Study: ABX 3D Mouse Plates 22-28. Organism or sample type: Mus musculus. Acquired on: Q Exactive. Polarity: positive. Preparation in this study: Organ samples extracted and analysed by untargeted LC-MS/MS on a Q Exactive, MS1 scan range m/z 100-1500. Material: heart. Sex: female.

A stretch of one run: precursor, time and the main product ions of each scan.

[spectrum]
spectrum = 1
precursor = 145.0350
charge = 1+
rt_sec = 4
84.9598,13.31
97.0075,6.98
118.9672,4.25
121.9661,16.38
122.0191,100.00

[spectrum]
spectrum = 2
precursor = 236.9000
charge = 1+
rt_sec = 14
86.0964,7.84
122.9244,6.56
149.0110,100.00
162.0425,24.54
169.9858,7.03
176.0584,38.50
176.9713,5.13
184.0123,7.18
191.0335,15.54
192.0896,6.01
195.0026,18.33
209.0430,6.32
219.0279,4.48

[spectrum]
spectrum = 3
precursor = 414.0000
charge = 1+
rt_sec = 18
163.9779,99.90
181.9792,29.54
199.9899,16.27
236.9408,5.47
254.9510,4.40
288.9828,84.18
306.9932,100.00
413.9974,9.68

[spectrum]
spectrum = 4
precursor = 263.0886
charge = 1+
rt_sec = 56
57.0340,5.11
85.0645,5.87
117.0367,36.94
245.1646,6.28
263.0884,100.00

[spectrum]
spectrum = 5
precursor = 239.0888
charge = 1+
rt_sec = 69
84.9596,9.95
103.0627,5.46
172.9894,12.30
212.1352,4.84
239.0881,100.00

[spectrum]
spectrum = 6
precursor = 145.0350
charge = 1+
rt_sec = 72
84.9596,11.05
97.0074,4.36
117.0697,6.82
121.9660,7.70
122.0190,100.00

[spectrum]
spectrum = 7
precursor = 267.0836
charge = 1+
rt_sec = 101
84.9101,4.54
89.0314,4.19
93.0266,4.63
249.1089,6.96
267.0836,100.00

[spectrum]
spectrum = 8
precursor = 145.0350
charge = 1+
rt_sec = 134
84.9597,10.21
97.0074,6.12
117.0696,15.44
121.9658,4.75
122.0190,100.00

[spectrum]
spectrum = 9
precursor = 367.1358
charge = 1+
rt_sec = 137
51.9569,2.64
79.0584,3.15
84.0809,6.24
86.0964,4.22
95.0019,3.02
342.6782,3.59
349.1239,7.67
367.1343,100.00

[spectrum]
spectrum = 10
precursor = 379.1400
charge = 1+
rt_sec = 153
55.9009,37.37
70.0653,53.29
84.0807,100.00
86.0963,84.19
93.9776,49.97
104.1067,61.11
165.0921,66.32
168.9697,56.22
239.1280,87.18
313.1360,59.26
361.1231,52.47
361.1633,64.04

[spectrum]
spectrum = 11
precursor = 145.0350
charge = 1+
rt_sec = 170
84.9597,7.60
91.0541,4.31
97.0075,6.38
115.0540,4.57
117.0697,22.06
121.9660,4.15
122.0190,100.00

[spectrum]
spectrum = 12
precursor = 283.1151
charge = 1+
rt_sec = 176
57.0339,3.18
62.0117,3.58
67.0546,6.20
79.0543,3.53
81.0335,6.26
81.0699,7.29
85.0287,3.25
93.0697,2.81
95.0490,11.15
97.0648,5.99
107.0488,4.75
109.0645,3.94
131.0857,4.74
137.0596,5.41
146.9775,3.41
155.0695,4.05
190.0922,4.16
223.1117,2.98
251.0885,3.02
251.1242,6.93
283.1147,100.00
